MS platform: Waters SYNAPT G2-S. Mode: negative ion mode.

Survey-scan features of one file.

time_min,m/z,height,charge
1.73,147.066,5.0e3,-
1.73,409.045,4.8e3,-
1.73,303.120,4.5e3,-
1.73,173.046,3.9e3,-
1.73,566.260,3.3e3,-
1.73,339.076,3.0e3,-
1.73,191.056,2.8e3,-
1.73,252.088,2.6e3,-
1.73,341.091,2.6e3,-
1.73,243.135,2.5e3,-
1.73,351.130,1.9e3,-
1.73,260.023,1.8e3,-
1.73,256.083,1.8e3,-
1.73,246.008,1.5e3,-
1.73,227.067,1.5e3,-
1.73,245.114,1.4e3,-
1.73,129.055,1.4e3,-
1.73,375.089,9.8e2,-
1.73,287.036,8.7e2,-
1.73,231.992,8.0e2,-
1.73,276.018,7.9e2,-
1.73,317.084,7.6e2,-
1.73,211.061,6.5e2,-
1.73,363.091,6.3e2,-
1.73,289.002,5.5e2,-
1.73,166.051,5.3e2,-
1.73,333.081,5.2e2,-
1.75,249.062,5.0e3,-
1.75,306.066,4.5e3,-
1.75,277.084,4.4e3,-
1.75,402.045,4.1e3,-
1.75,265.083,3.5e3,-
1.75,103.003,3.1e3,-
1.75,347.147,2.8e3,-
1.75,157.014,2.1e3,-
1.75,117.019,1.8e3,-
1.75,175.504,1.6e3,-
1.75,292.050,1.3e3,-
1.75,169.050,1.1e3,-
1.75,115.003,6.8e2,-
1.75,467.093,5.6e2,-
1.77,320.082,4.8e3,-
1.77,187.109,4.4e3,-
1.77,425.077,4.3e3,-
1.77,183.066,4.2e3,-
1.77,317.135,4.0e3,-
1.77,218.013,4.0e3,-
1.77,343.068,3.8e3,-
1.77,305.045,3.8e3,-
1.77,128.035,3.2e3,-
1.77,230.997,3.2e3,-
1.77,273.109,2.4e3,-
1.77,241.047,2.3e3,-
1.77,262.040,2.2e3,-
1.77,377.107,1.9e3,-
1.77,261.056,1.7e3,-
1.77,349.113,1.6e3,-
1.77,285.026,1.4e3,-
1.77,297.084,1.3e3,-
1.77,331.102,1.3e3,-
1.77,393.050,1.1e3,-
1.77,445.099,1.0e3,-
1.77,183.077,1.0e3,-
1.77,341.148,9.4e2,-
1.77,281.071,7.7e2,-
1.77,361.076,7.6e2,-
1.77,159.066,7.2e2,-
1.77,165.067,4.5e2,-
1.79,162.023,3.2e3,-
1.79,244.083,3.2e3,-
1.79,139.040,2.9e3,-
1.79,383.104,2.8e3,-
1.79,345.083,2.7e3,-
1.79,232.027,2.5e3,-
1.79,321.083,1.8e3,-
1.79,323.135,1.8e3,-
1.79,437.040,1.8e3,-
1.79,292.104,1.7e3,-
1.79,198.077,1.2e3,-
1.79,435.025,1.1e3,-
1.79,283.130,1.1e3,-
1.79,429.104,1.1e3,-
1.79,257.067,8.2e2,-
1.79,363.040,7.2e2,-
1.79,431.120,5.8e2,-
1.80,266.071,4.8e3,-
1.80,290.034,4.7e3,-
1.80,329.087,4.2e3,-
1.80,310.097,3.7e3,-
1.80,178.984,3.6e3,-
1.80,287.076,3.2e3,-
1.80,175.061,3.2e3,-
1.80,184.062,2.8e3,-
1.80,158.082,2.7e3,-
1.80,230.013,2.1e3,-
1.80,200.093,2.1e3,-
1.80,143.035,2.0e3,-
1.80,244.029,1.9e3,-
1.80,297.060,1.9e3,-
1.80,172.061,1.7e3,-
1.80,301.140,1.6e3,-
1.80,403.126,1.5e3,-
1.80,296.080,1.3e3,-
1.80,307.049,1.3e3,-
1.80,443.121,9.6e2,-
1.80,369.083,9.6e2,-
1.80,356.100,5.7e2,-
1.82,379.068,5.1e3,-
1.82,179.035,5.1e3,-
1.82,414.108,4.0e3,-
1.82,395.065,3.5e3,-
1.82,236.059,3.2e3,-
1.82,159.032,3.0e3,-
1.82,325.097,2.8e3,-
1.82,509.061,2.4e3,-
1.82,196.061,2.3e3,-
1.82,124.040,2.2e3,-
1.82,165.056,2.1e3,-
1.82,246.044,1.5e3,-
1.82,211.027,1.3e3,-
1.82,227.056,1.1e3,-
1.82,116.035,8.9e2,-
1.82,423.060,5.4e2,-
1.84,355.068,5.0e3,-
1.84,389.073,4.8e3,-
1.84,322.097,3.9e3,-
1.84,197.045,3.9e3,-
1.84,131.035,3.8e3,-
1.84,352.106,3.4e3,-
1.84,186.077,3.3e3,-
1.84,275.113,3.2e3,-
1.84,109.029,3.2e3,-
1.84,373.078,2.4e3,-
1.84,193.035,2.4e3,-
1.84,274.039,2.3e3,-
1.84,347.094,2.1e3,-
1.84,333.029,1.8e3,-
1.84,350.090,1.3e3,-
1.84,461.130,1.3e3,-
1.84,352.067,1.2e3,-
1.84,230.104,1.1e3,-
1.84,371.063,9.9e2,-
1.87,262.987,5.1e3,-
1.87,264.091,3.5e3,-
1.87,359.099,3.2e3,-
1.87,288.109,3.1e3,-
1.87,366.083,3.1e3,-
1.87,277.120,3.0e3,-
1.87,337.054,3.0e3,-
1.87,417.104,2.5e3,-
1.87,313.057,2.4e3,-
1.87,270.110,2.4e3,-
1.87,212.002,2.3e3,-
1.87,335.045,2.2e3,-
1.87,231.087,2.1e3,-
1.87,209.048,1.8e3,-
1.87,364.107,1.6e3,-
1.87,240.052,1.4e3,-
1.87,361.110,1.4e3,-
1.87,174.022,1.3e3,-
1.87,241.036,1.3e3,-
1.87,393.140,1.0e3,-
1.87,275.071,1.0e3,-
1.87,311.080,9.9e2,-
1.87,286.058,9.9e2,-
1.87,124.016,7.9e2,-
1.87,389.108,7.7e2,-
1.87,272.023,7.7e2,-
1.87,335.093,7.1e2,-
1.87,611.162,5.8e2,-
1.88,153.055,4.5e3,-
1.88,395.030,4.3e3,-
1.88,291.018,3.6e3,-
1.88,245.012,2.9e3,-
1.88,176.035,2.9e3,-
1.88,355.152,2.4e3,-
1.88,282.990,2.4e3,-
1.88,366.124,2.3e3,-
1.88,108.021,1.9e3,-
1.88,292.086,1.4e3,-
1.90,124.007,3.7e3,-
1.90,514.995,3.5e3,-
1.90,303.019,2.8e3,-
1.90,149.025,1.7e3,-
1.90,329.082,1.2e3,-
1.90,225.077,9.0e2,-
1.90,388.036,5.6e2,-
1.92,123.008,4.7e3,-
1.92,683.182,2.2e3,-
1.92,214.966,1.9e3,-
1.92,321.065,1.4e3,-
1.92,248.971,9.4e2,-
1.93,415.089,3.6e3,1
1.93,287.023,2.2e3,-
1.93,216.088,2.1e3,-
1.93,294.102,1.9e3,-
1.93,639.123,1.4e3,-
1.93,347.135,8.1e2,-
1.93,316.050,6.2e2,-
1.95,382.058,4.1e3,-
